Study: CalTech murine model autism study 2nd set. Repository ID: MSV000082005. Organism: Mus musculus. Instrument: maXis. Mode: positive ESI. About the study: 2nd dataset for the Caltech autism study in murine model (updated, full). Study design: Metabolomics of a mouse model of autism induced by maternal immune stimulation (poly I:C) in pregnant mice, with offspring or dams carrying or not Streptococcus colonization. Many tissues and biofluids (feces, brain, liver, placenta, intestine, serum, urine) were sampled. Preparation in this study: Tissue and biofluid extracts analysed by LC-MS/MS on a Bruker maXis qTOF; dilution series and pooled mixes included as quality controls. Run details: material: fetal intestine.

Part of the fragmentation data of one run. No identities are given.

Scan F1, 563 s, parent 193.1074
- 135.0455;1.000
- 146.0314;0.471
- 157.9847;0.195
- 169.9500;0.195
- 175.0816;0.195
- 184.0948;0.391
- 188.9528;0.195

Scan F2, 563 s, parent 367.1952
- 137.0300;0.044
- 141.0208;0.067
- 151.0369;0.050
- 171.1152;0.061
- 186.9917;0.038
- 188.0429;0.040
- 195.0345;0.038
- 227.0644;0.061
- 250.1419;0.050
- 303.1977;0.088
- 305.2482;0.050
- 311.1682;0.040
- 316.1352;0.044
- 317.2065;0.060
- 317.9196;0.038
- 365.1348;0.058
- 365.2484;0.052
- 367.1969;1.000

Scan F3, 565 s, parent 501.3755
- 80.9478;0.096
- 177.0493;0.096
- 183.1348;0.073
- 202.8856;0.109
- 324.9172;0.112
- 347.1976;0.070
- 367.1914;0.109
- 390.7633;0.073
- 414.8833;0.070
- 415.2195;0.086
- 417.1257;0.093
- 426.8271;0.070
- 435.8454;0.099
- 447.0774;0.073
- 459.0304;0.073
- 459.4907;0.089
- 488.5230;0.125
- 501.3788;1.000

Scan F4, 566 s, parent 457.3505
- 88.0413;0.070
- 154.9364;0.049
- 210.9645;0.054
- 251.0564;0.056
- 263.0561;0.058
- 268.8299;0.082
- 302.9995;0.072
- 314.0377;0.070
- 356.9441;0.045
- 366.8051;0.047
- 379.7740;0.060
- 402.9216;0.049
- 406.2609;0.047
- 419.1608;0.054
- 432.8880;0.049
- 434.1560;0.064
- 436.3325;0.049
- 457.3504;1.000

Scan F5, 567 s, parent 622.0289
- 182.9722;0.070
- 243.9429;0.042
- 283.2649;0.050
- 289.9433;0.040
- 290.9277;0.055
- 302.9920;0.040
- 305.9576;0.047
- 309.9582;0.065
- 311.9449;0.040
- 331.9510;0.109
- 402.7993;0.046
- 477.9884;0.040
- 479.0110;0.044
- 509.4124;0.043
- 540.9941;0.057
- 550.3017;0.042
- 619.3254;0.050
- 622.0286;1.000

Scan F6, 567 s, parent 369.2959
- 84.0557;0.063
- 89.0611;0.077
- 133.9165;0.087
- 165.1157;0.066
- 185.0546;0.053
- 195.0255;0.058
- 219.9354;0.063
- 223.9720;0.069
- 306.9433;0.106
- 310.2155;0.069
- 313.1972;0.066
- 322.8945;0.077
- 346.8839;0.098
- 352.3782;0.074
- 357.2295;0.063
- 361.2120;0.063
- 367.1898;0.069
- 369.2989;1.000

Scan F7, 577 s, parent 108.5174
- 87.0028;1.000
- 96.0103;0.969
- 98.0180;0.812

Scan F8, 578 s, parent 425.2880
- 87.0441;0.015
- 117.9629;0.011
- 157.0157;0.008
- 203.9010;0.011
- 269.0775;0.008
- 270.0861;0.006
- 271.9582;0.013
- 272.8177;0.008
- 276.7800;0.010
- 297.1448;0.008
- 297.9817;0.007
- 298.1327;0.006
- 360.8715;0.007
- 383.1818;0.011
- 384.7374;0.007
- 403.9395;0.006
- 414.8000;0.006
- 425.2882;1.000

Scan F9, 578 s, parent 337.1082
- 165.0295;0.092
- 194.8700;0.114
- 201.8816;0.109
- 239.8914;0.114
- 254.9425;0.083
- 256.8196;0.096
- 263.9536;0.057
- 270.9452;0.100
- 274.8469;0.065
- 294.9049;0.105
- 313.2026;0.105
- 317.1405;0.070
- 330.9751;0.096
- 334.7479;0.105
- 335.0287;0.079
- 337.1067;1.000

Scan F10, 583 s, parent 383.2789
- 93.0657;0.584
- 96.9208;0.667
- 144.9399;0.479
- 175.1462;0.500
- 184.0763;1.000
- 213.0397;0.375
- 222.8583;0.271
- 233.0013;0.479
- 264.2693;0.375
- 270.8095;0.438
- 281.1035;0.521
- 325.2060;0.625
- 339.7486;0.479
- 365.3102;0.250
- 365.8804;0.500
- 378.0246;0.500
- 381.0855;0.667

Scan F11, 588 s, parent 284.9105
- 79.0550;0.771
- 85.0975;0.542
- 116.9758;0.458
- 193.1949;0.521
- 199.1576;0.604
- 210.8857;0.521
- 214.9125;0.625
- 217.8957;0.417
- 220.8953;0.542
- 231.8978;0.479
- 243.8697;0.562
- 243.8907;0.542
- 245.0831;0.646
- 251.9157;1.000
- 256.8642;0.667
- 261.8950;0.583
- 262.8921;0.500
- 269.0012;0.542

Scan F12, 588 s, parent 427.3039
- 95.0847;0.089
- 117.9440;0.089
- 163.0123;0.085
- 171.0105;0.094
- 184.0701;0.140
- 233.8887;0.145
- 240.0275;0.179
- 242.2849;0.119
- 259.0918;0.089
- 269.9585;0.132
- 271.9627;0.094
- 295.1577;0.102
- 329.2072;0.123
- 342.0157;0.089
- 359.2408;0.115
- 417.2792;0.098
- 425.2817;0.302
- 427.3024;1.000

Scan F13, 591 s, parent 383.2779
- 80.9487;0.091
- 86.0700;0.095
- 95.0847;0.111
- 111.0866;0.136
- 132.9923;0.115
- 143.0084;0.103
- 179.0053;0.210
- 215.2334;0.103
- 262.9249;0.136
- 269.9074;0.115
- 273.2645;0.091
- 325.9187;0.123
- 337.8605;0.095
- 345.2094;0.148
- 359.8410;0.091
- 362.2677;0.091
- 378.9532;0.111
- 383.2762;1.000

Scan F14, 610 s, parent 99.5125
- 86.9931;0.252
- 88.0054;0.561
- 97.0105;1.000

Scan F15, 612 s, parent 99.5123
- 88.0047;1.000
- 96.9969;0.464
- 97.0101;0.652

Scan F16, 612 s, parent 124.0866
- 115.9709;0.158
- 124.0867;1.000

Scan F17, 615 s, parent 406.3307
- 101.0566;0.056
- 259.9397;0.058
- 265.0932;0.048
- 339.2224;0.302
- 345.0101;0.058
- 346.9991;0.053
- 356.2874;0.053
- 357.2092;0.080
- 360.2730;0.058
- 360.3384;0.122
- 366.1628;0.050
- 367.1534;0.058
- 367.1903;0.061
- 382.0739;0.072
- 385.2231;0.050
- 386.6841;0.080
- 400.2508;0.074
- 406.3268;1.000

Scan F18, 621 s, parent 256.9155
- 90.9772;0.144
- 95.0170;0.189
- 97.1006;0.207
- 111.0952;0.162
- 115.9638;0.414
- 139.9837;0.144
- 141.1589;0.243
- 141.8849;0.144
- 176.9664;0.171
- 192.9092;0.288
- 205.8721;0.198
- 210.9178;0.198
- 215.8863;0.261
- 230.8720;0.171
- 233.1587;0.234
- 233.9001;0.189
- 235.9000;0.153
- 251.9128;1.000

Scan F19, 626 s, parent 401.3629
- 86.0983;0.102
- 95.0838;0.081
- 109.1015;1.000
- 110.1039;0.113
- 127.1134;0.377
- 162.9019;0.095
- 168.1508;0.095
- 171.0271;0.092
- 234.7908;0.088
- 281.8208;0.102
- 354.8285;0.120
- 357.7994;0.102
- 365.3488;0.401
- 381.3288;0.148
- 383.3442;0.317
- 384.3569;0.162
- 389.2702;0.088
- 399.8098;0.172

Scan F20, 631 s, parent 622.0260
- 83.0854;0.054
- 117.0867;0.045
- 164.9958;0.047
- 185.9806;0.044
- 221.9367;0.050
- 227.9260;0.054
- 326.9336;0.050
- 329.9606;0.041
- 410.7531;0.044
- 424.0742;0.073
- 458.8037;0.044
- 477.9854;0.058
- 515.3362;0.042
- 540.0161;0.125
- 577.2673;0.050
- 619.3693;0.079
- 620.3759;0.102
- 622.0245;1.000

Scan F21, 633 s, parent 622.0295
- 201.9699;0.064
- 248.9190;0.060
- 288.9356;0.062
- 336.9490;0.057
- 403.3012;0.073
- 455.9848;0.077
- 465.7448;0.062
- 478.0068;0.071
- 478.9736;0.057
- 515.6129;0.130
- 523.6678;0.071
- 540.0082;0.097
- 582.1959;0.068
- 619.3201;0.060
- 619.3646;0.135
- 619.4439;0.079
- 620.3763;0.073
- 622.0292;1.000

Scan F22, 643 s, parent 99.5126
- 88.0048;1.000
- 89.0021;0.456
- 89.9517;0.304
- 97.0083;0.722
- 98.0019;0.595

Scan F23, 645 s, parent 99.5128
- 74.9424;0.240
- 88.0244;0.224
- 89.0007;0.141
- 97.0089;1.000
- 98.0067;0.130

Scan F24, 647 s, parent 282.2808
- 81.0703;0.076
- 85.9847;0.083
- 115.9670;0.083
- 151.1469;0.076
- 169.0305;0.087
- 176.9991;0.102
- 189.1251;0.106
- 205.1995;0.087
- 215.8980;0.080
- 218.8707;0.087
- 235.8780;0.129
- 242.2861;0.095
- 248.8937;0.095
- 250.9147;0.083
- 251.9130;0.133
- 261.8878;0.205
- 277.8739;0.095
- 282.2828;1.000

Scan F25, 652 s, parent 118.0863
- 74.9373;0.021
- 92.9773;0.035
- 94.9422;0.042
- 99.1047;0.017
- 118.0849;1.000

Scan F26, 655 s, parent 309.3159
- 83.0842;0.118
- 109.1005;0.091
- 121.0273;0.070
- 123.1105;0.087
- 137.1338;0.063
- 166.9527;0.056
- 221.2433;0.094
- 221.8868;0.049
- 238.9201;0.073
- 249.1447;0.091
- 254.0121;0.077
- 261.9262;0.077
- 266.1036;0.108
- 270.0732;0.084
- 270.2799;0.408
- 271.2789;0.195
- 291.2635;0.070
- 309.3172;1.000

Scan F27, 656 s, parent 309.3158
- 85.1003;0.083
- 95.0832;0.067
- 99.0807;0.080
- 99.1118;0.089
- 138.1297;0.076
- 150.9888;0.067
- 189.0866;0.067
- 192.9154;0.070
- 220.9063;0.057
- 238.9088;0.054
- 261.9325;0.143
- 270.2804;0.554
- 271.2761;0.073
- 276.8712;0.045
- 292.3147;0.083
- 298.9127;0.048
- 307.2049;0.102
- 309.3116;1.000

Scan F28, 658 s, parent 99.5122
- 88.0061;0.395
- 97.0090;1.000
- 97.5108;0.145
- 98.0072;0.184
- 99.5118;0.994

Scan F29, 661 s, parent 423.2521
- 140.9909;0.207
- 143.0010;0.212
- 145.0164;0.197
- 181.0473;0.182
- 189.0066;0.404
- 191.0035;0.222
- 284.8229;0.177
- 307.1583;0.177
- 325.1591;0.283
- 359.2137;0.192
- 361.8168;0.192
- 382.2235;0.217
- 384.2381;0.182
- 395.2310;1.000
- 396.2425;0.308
- 397.2212;0.278
- 400.2323;0.500
- 402.2265;0.313

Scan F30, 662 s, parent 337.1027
- 219.8718;0.078
- 242.7763;0.078
- 242.8367;0.086
- 249.1856;0.078
- 257.2452;0.090
- 265.0359;0.098
- 298.2720;0.082
- 298.3091;0.504
- 299.2835;0.070
- 306.8815;0.078
- 308.8973;0.070
- 310.8369;0.082
- 320.1058;0.074
- 323.2910;0.082
- 329.8849;0.082
- 331.8682;0.098
- 333.2816;0.070
- 337.1075;1.000

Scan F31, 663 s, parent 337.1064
- 83.0856;0.052
- 103.0746;0.054
- 161.1013;0.050
- 162.9818;0.064
- 192.9207;0.044
- 244.9051;0.056
- 257.9161;0.048
- 296.7889;0.046
- 298.3099;1.000
- 299.3224;0.120
- 303.2924;0.048
- 308.8703;0.062
- 316.3165;0.064
- 333.8547;0.050
- 335.1261;0.052
- 335.1726;0.054
- 335.2167;0.052
- 337.1061;0.354

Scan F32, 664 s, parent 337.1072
- 85.1021;0.046
- 114.9562;0.031
- 183.2116;0.022
- 242.8876;0.022
- 297.9670;0.022
- 298.2718;0.062
- 298.3112;1.000
- 299.3203;0.199
- 304.8739;0.035
- 310.8516;0.027
- 316.8069;0.031
- 331.9665;0.030
- 337.1051;0.198

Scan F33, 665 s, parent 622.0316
- 87.0434;0.058
- 168.0050;0.055
- 175.1334;0.045
- 186.9601;0.037
- 246.9029;0.045
- 274.9362;0.059
- 285.8227;0.053
- 289.9520;0.050
- 292.9244;0.039
- 304.8117;0.043
- 477.9855;0.073
- 579.9213;0.053
- 610.3159;0.043
- 619.3066;0.079
- 619.3630;0.220
- 620.2943;0.040
- 620.3571;0.086
- 622.0248;1.000

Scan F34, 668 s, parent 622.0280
- 87.0437;0.129
- 99.0347;0.040
- 117.0939;0.037
- 161.0232;0.037
- 175.1360;0.154
- 233.2266;0.032
- 264.2733;0.048
- 351.9603;0.055
- 413.9830;0.050
- 437.3184;0.068
- 455.9822;0.043
- 526.7103;0.036
- 540.0101;0.076
- 558.0170;0.057
- 559.0040;0.048
- 619.3617;0.068
- 620.3624;0.049
- 622.0308;1.000

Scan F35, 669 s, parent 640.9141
- 87.0430;0.190
- 157.1196;0.038
- 162.9065;0.059
- 173.0027;0.041
- 200.1261;0.079
- 258.1724;0.042
- 259.1705;0.044
- 261.1726;0.068
- 397.4320;0.034
- 415.2397;0.044
- 617.4003;0.064
- 617.9031;0.038
- 637.9373;0.324
- 638.1753;0.039
- 638.3873;0.060
- 638.4299;0.149
- 638.9348;0.148
- 640.9121;1.000

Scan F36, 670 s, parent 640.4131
- 87.0434;0.041
- 145.0865;0.024
- 157.1225;0.021
- 203.1303;0.022
- 229.1461;0.016
- 233.1645;0.021
- 267.2199;0.017
- 287.1634;0.017
- 321.3564;0.016
- 359.2063;0.028
- 389.4375;0.016
- 413.8889;0.020
- 543.7130;0.016
- 617.9216;0.019
- 637.9289;0.234
- 638.4307;0.150
- 638.7883;0.016
- 640.4119;1.000

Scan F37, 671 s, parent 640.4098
- 80.9472;0.022
- 87.0433;0.099
- 88.0451;0.023
- 204.1313;0.023
- 258.1659;0.027
- 261.1748;0.029
- 275.0901;0.029
- 287.1875;0.043
- 564.6878;0.023
- 590.2858;0.024
- 591.3766;0.026
- 617.4047;0.038
- 637.3099;0.022
- 637.4521;0.048
- 637.9411;0.192
- 638.2877;0.035
- 638.4282;0.090
- 640.4108;1.000

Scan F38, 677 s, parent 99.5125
- 87.9840;0.144
- 88.0029;0.387
- 88.9975;0.200
- 97.0091;1.000
- 98.0052;0.188

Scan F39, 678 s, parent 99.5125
- 88.0043;1.000
- 89.8700;0.371
- 97.0065;0.798
- 98.0074;0.303

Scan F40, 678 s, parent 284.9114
- 80.9473;0.150
- 114.0680;0.150
- 116.9720;0.156
- 153.1368;0.238
- 169.0398;0.150
- 174.9005;0.150
- 205.8865;0.150
- 210.8869;0.150
- 212.8670;0.170
- 228.8891;0.170
- 233.9051;0.299
- 234.8944;0.218
- 235.8947;0.292
- 238.8810;0.456
- 243.8854;0.238
- 261.8871;0.354
- 262.8969;0.367
- 279.9062;1.000

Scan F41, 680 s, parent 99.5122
- 76.9331;0.107
- 88.0065;0.131
- 89.0035;0.149
- 90.0007;0.190
- 97.0099;1.000
- 98.0069;0.405

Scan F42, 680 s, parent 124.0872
- 123.0585;0.114
- 123.0919;0.051
- 124.0404;0.080
- 124.0868;1.000

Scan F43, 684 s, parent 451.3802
- 120.0952;0.105
- 152.9767;0.081
- 184.0700;0.087
- 237.9837;0.078
- 238.9008;0.093
- 243.9440;0.078
- 249.8553;0.123
- 268.2508;0.093
- 353.0224;0.081
- 413.2596;0.114
- 420.8505;0.081
- 428.1385;0.084
- 429.3169;0.087
- 436.4374;0.096
- 438.3154;0.111
- 443.1390;0.126
- 448.3101;0.087
- 451.3787;1.000

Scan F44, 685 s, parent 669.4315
- 87.0432;0.157
- 115.0771;0.023
- 200.1198;0.026
- 239.1646;0.027
- 261.1774;0.023
- 301.1626;0.021
- 473.7843;0.026
- 584.7181;0.022
- 605.9780;0.031
- 646.4294;0.037
- 646.9224;0.034
- 649.3563;0.038
- 651.4683;0.021
- 666.9473;0.274
- 667.0137;0.033
- 667.0950;0.042
- 667.4636;0.112
- 669.4296;1.000

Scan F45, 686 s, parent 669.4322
- 81.0310;0.072
- 87.0436;0.100
- 157.1077;0.034
- 200.1230;0.031
- 223.2037;0.041
- 226.1571;0.032
- 251.9203;0.027
- 280.8458;0.031
- 281.3115;0.033
- 319.2160;0.027
- 500.0226;0.026
- 632.4317;0.026
- 647.4218;0.049
- 647.6642;0.028
- 663.8102;0.038
- 666.9623;0.227
- 667.4553;0.118
- 669.4308;1.000

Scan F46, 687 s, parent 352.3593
- 82.9452;0.048
- 100.0789;0.166
- 167.1384;0.093
- 184.0722;0.070
- 199.0497;0.048
- 309.2427;0.084
- 310.3408;0.070
- 318.3167;0.051
- 327.9325;0.045
- 329.7983;0.079
- 330.1747;0.045
- 330.9221;0.076
- 338.3409;0.065
- 352.3580;1.000

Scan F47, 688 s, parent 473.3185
- 85.0986;0.043
- 151.9918;0.059
- 162.9053;0.069
- 173.0403;0.064
- 184.0680;0.043
- 189.0221;0.066
- 249.0705;0.128
- 250.0693;0.102
- 284.8087;0.095
- 305.1273;0.307
- 307.1964;0.041
- 361.1966;0.664
- 362.1930;0.185
- 378.1967;0.046
- 417.2554;0.438
- 418.2605;0.123
- 471.3304;0.431
- 473.3168;1.000

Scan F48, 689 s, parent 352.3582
- 77.9750;0.049
- 155.9239;0.091
- 162.9026;0.071
- 184.0718;0.055
- 230.1479;0.062
- 264.2486;0.081
- 264.2710;0.104
- 288.2438;0.084
- 308.9011;0.068
- 330.8345;0.078
- 331.2983;0.062
- 342.0674;0.081
- 350.1700;0.104
- 352.3587;1.000

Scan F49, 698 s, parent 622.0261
- 87.0452;0.053
- 166.9537;0.053
- 204.9774;0.073
- 238.9055;0.059
- 245.9376;0.089
- 256.0883;0.048
- 269.9385;0.070
- 333.9503;0.050
- 349.9733;0.061
- 352.9515;0.050
- 475.9977;0.093
- 617.9250;0.048
- 618.4161;0.071
- 618.9177;0.141
- 619.3669;0.300
- 619.4230;0.057
- 620.3594;0.075
- 622.0285;1.000

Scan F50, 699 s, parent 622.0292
- 99.0806;0.101
- 184.0741;0.076
- 203.1294;0.064
- 204.9673;0.064
- 228.9768;0.060
- 232.9265;0.072
- 246.9306;0.070
- 246.9837;0.064
- 285.9459;0.078
- 286.8235;0.083
- 287.9521;0.058
- 413.9760;0.058
- 439.7021;0.060
- 540.0206;0.147
- 558.0118;0.066
- 619.3655;0.235
- 620.3625;0.105
- 622.0292;1.000

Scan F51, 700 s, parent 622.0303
- 117.0911;0.042
- 140.0703;0.038
- 142.0112;0.044
- 189.0004;0.048
- 290.9434;0.038
- 291.9331;0.041
- 327.1636;0.045
- 331.9516;0.087
- 413.9710;0.060
- 442.7039;0.051
- 475.9998;0.060
- 540.0094;0.070
- 573.3654;0.049
- 618.4170;0.134
- 618.9175;0.044
- 619.3757;0.142
- 620.3649;0.089
- 622.0293;1.000

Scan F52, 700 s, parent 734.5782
- 84.0402;0.112
- 115.0743;0.132
- 117.0913;0.168
- 184.0732;1.000
- 200.9800;0.118
- 264.2625;0.286
- 300.2931;0.125
- 367.1554;0.128
- 536.5112;0.112
- 554.5224;0.316
- 572.5290;0.674
- 573.5256;0.217
- 591.5709;0.168
- 642.6962;0.102
- 689.4449;0.132
- 705.0197;0.105
- 732.5566;0.434
- 734.5805;0.447

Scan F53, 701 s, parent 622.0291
- 101.0985;0.047
- 117.0961;0.055
- 168.9718;0.050
- 176.1353;0.054
- 249.9358;0.060
- 331.9463;0.064
- 373.9532;0.062
- 393.9636;0.052
- 419.2479;0.049
- 477.9727;0.045
- 557.4824;0.054
- 558.0341;0.057
- 617.1409;0.081
- 618.3999;0.227
- 619.3768;0.146
- 619.4149;0.117
- 620.0823;0.049
- 622.0312;1.000

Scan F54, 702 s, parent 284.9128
- 111.1165;0.255
- 115.9602;0.298
- 116.9725;0.308
- 151.8121;0.351
- 210.8814;0.542
- 212.8764;0.341
- 228.8937;0.372
- 235.8953;0.787
- 238.8808;0.607
- 243.8909;0.308
- 251.9083;0.383
- 253.8948;0.341
- 256.8984;0.255
- 261.8893;0.362
- 262.8905;0.319
- 263.8918;1.000
- 279.8936;0.575
- 281.9018;0.394

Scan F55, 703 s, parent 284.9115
- 85.1022;0.256
- 116.9703;0.450
- 185.9595;0.248
- 187.1263;0.194
- 201.1268;0.264
- 233.8988;1.000
- 243.8846;0.287
- 248.9476;0.240
- 251.9129;0.333
- 256.8910;0.318
- 261.8948;0.604
- 263.8974;0.457
- 269.9241;0.202
- 279.8701;0.333
- 279.9045;0.876
- 281.8964;0.240
- 283.1525;0.264
- 283.2782;0.667

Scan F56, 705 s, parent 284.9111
- 80.9488;0.308
- 83.0475;0.217
- 177.1132;0.225
- 187.1142;0.217
- 196.7967;0.308
- 219.2517;0.217
- 221.9059;0.208
- 222.8780;0.217
- 228.8969;0.525
- 233.9006;0.342
- 234.8652;0.342
- 238.8754;0.267
- 242.2879;0.333
- 246.9001;0.233
- 261.9023;1.000
- 263.8948;0.233
- 264.7474;0.308
- 279.9115;0.867

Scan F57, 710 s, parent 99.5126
- 74.9387;0.129
- 83.9922;0.183
- 97.0101;1.000

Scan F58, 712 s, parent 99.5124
- 88.0043;1.000
- 97.0092;0.970
- 97.0466;0.150
- 98.0079;0.270

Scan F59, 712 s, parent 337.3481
- 85.0990;0.026
- 95.0895;0.105
- 109.0998;0.109
- 123.1152;0.032
- 135.9697;0.044
- 137.1331;0.045
- 138.1352;0.052
- 188.9046;0.036
- 190.9016;0.028
- 203.8766;0.042
- 218.8647;0.029
- 249.2553;0.023
- 256.9224;0.036
- 268.2715;0.039
- 298.3081;0.028
- 300.8110;0.024
- 319.3465;0.039
- 337.3474;1.000

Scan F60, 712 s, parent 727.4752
- 87.0443;0.096
- 184.0510;0.048
- 184.0745;0.406
- 203.1303;0.017
- 258.1618;0.028
- 359.2042;0.022
- 515.3219;0.020
- 523.4771;0.019
- 661.4459;0.017
- 675.9662;0.018
- 704.4037;0.030
- 704.4734;0.023
- 704.9661;0.028
- 724.9960;0.321
- 725.1597;0.037
- 725.4904;0.180
- 725.8097;0.033
- 727.4747;1.000

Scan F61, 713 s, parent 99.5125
- 74.9358;0.092
- 88.0037;0.340
- 97.0100;1.000
- 98.0059;0.220

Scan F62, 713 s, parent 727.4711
- 81.0299;0.019
- 85.0989;0.016
- 87.0435;0.073
- 184.0741;0.378
- 200.1153;0.016
- 314.2038;0.017
- 649.4275;0.022
- 704.4648;0.062
- 704.9705;0.070
- 705.4871;0.019
- 705.9574;0.022
- 721.1613;0.016
- 724.7995;0.065
- 724.9937;0.259
- 725.1581;0.066
- 725.5010;0.167
- 725.8386;0.022
- 727.4722;1.000

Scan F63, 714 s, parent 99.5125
- 74.9367;0.114
- 77.9308;0.120
- 88.0050;0.625
- 88.1090;0.163
- 97.0104;1.000
- 98.0071;0.168

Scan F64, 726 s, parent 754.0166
- 87.0436;0.521
- 146.9828;0.083
- 184.0748;1.000
- 185.0814;0.094
- 204.1317;0.077
- 229.1457;0.071
- 339.2876;0.070
- 367.3210;0.070
- 480.2947;0.068
- 571.4760;0.119
- 704.9755;0.112
- 705.4542;0.068
- 733.4911;0.241
- 733.9851;0.335
- 734.4978;0.099
- 751.5477;0.155
- 752.0464;0.065
- 754.0183;0.988

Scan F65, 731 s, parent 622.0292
- 113.0574;0.059
- 148.0915;0.069
- 234.9795;0.052
- 244.9267;0.052
- 245.9478;0.071
- 287.9481;0.053
- 329.9605;0.119
- 331.9555;0.072
- 413.9821;0.064
- 455.9859;0.071
- 474.1965;0.057
- 475.9943;0.100
- 477.9902;0.133
- 540.0161;0.053
- 619.3701;0.363
- 620.3824;0.052
- 620.4541;0.057
- 622.0287;1.000

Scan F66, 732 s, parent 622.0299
- 87.0439;0.101
- 90.9753;0.067
- 245.9375;0.087
- 268.9872;0.056
- 331.9516;0.085
- 351.9569;0.074
- 411.9762;0.067
- 455.9897;0.085
- 485.0760;0.063
- 495.9984;0.074
- 521.1272;0.083
- 540.0172;0.141
- 562.3794;0.067
- 618.4208;0.065
- 619.3702;0.405
- 620.2902;0.069
- 620.3464;0.123
- 622.0266;1.000

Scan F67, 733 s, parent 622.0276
- 87.0440;0.056
- 136.0459;0.031
- 246.9215;0.035
- 265.2519;0.032
- 289.9445;0.033
- 291.9156;0.032
- 340.3091;0.032
- 413.9856;0.055
- 415.9757;0.038
- 434.2823;0.035
- 454.3728;0.032
- 540.0111;0.046
- 583.5573;0.038
- 600.7021;0.038
- 619.3680;0.351
- 619.7552;0.037
- 620.3724;0.217
- 622.0289;1.000

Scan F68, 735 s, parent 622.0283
- 115.0764;0.081
- 141.9369;0.052
- 191.9045;0.085
- 247.9266;0.049
- 269.9449;0.056
- 281.1841;0.061
- 287.9487;0.061
- 302.8191;0.049
- 312.9239;0.055
- 413.9707;0.066
- 475.9881;0.072
- 516.3200;0.088
- 540.0046;0.132
- 558.0187;0.061
- 582.3740;0.053
- 619.3615;0.328
- 620.3683;0.064
- 622.0296;1.000

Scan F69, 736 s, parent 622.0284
- 111.1172;0.042
- 151.0273;0.049
- 184.8833;0.049
- 190.8971;0.059
- 193.0951;0.061
- 220.0262;0.044
- 285.9541;0.090
- 309.1876;0.054
- 393.9762;0.090
- 396.9570;0.049
- 412.9915;0.047
- 477.9480;0.044
- 568.6724;0.053
- 619.2958;0.063
- 619.3666;0.366
- 619.4252;0.059
- 620.3796;0.129
- 622.0294;1.000

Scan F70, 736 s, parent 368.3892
- 99.0876;0.086
- 113.0571;0.046
- 126.8810;0.086
- 137.8452;0.043
- 144.1389;0.069
- 162.9026;0.115
- 184.0723;0.083
- 184.8994;0.077
- 258.2344;0.077
- 275.9021;0.054
- 326.3460;0.057
- 332.3084;0.077
- 340.1965;0.069
- 351.1901;0.083
- 366.1356;0.054
- 366.3259;0.049
- 368.3894;1.000

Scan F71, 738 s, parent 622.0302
- 186.1243;0.059
- 198.0815;0.057
- 243.9397;0.080
- 284.8127;0.056
- 287.9410;0.079
- 349.9692;0.062
- 352.9387;0.066
- 393.9663;0.079
- 416.2402;0.057
- 423.1729;0.061
- 539.3273;0.059
- 546.5367;0.054
- 554.6355;0.066
- 619.3683;0.462
- 619.4477;0.056
- 620.3320;0.052
- 620.3719;0.128
- 622.0293;1.000

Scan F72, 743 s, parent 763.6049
- 86.0964;0.024
- 87.0426;0.031
- 124.9988;0.038
- 184.0740;1.000
- 185.0761;0.117
- 623.5129;0.038
- 759.5759;0.028
- 760.5802;0.154
- 761.5914;0.058
- 763.6104;0.103

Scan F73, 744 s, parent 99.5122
- 88.0039;0.421
- 94.9431;0.190
- 96.9608;0.207
- 97.0104;1.000
- 97.1051;0.099
- 97.9937;0.256
- 98.0052;0.264

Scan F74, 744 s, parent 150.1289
- 80.9473;0.074
- 110.0705;0.049
- 150.1277;1.000
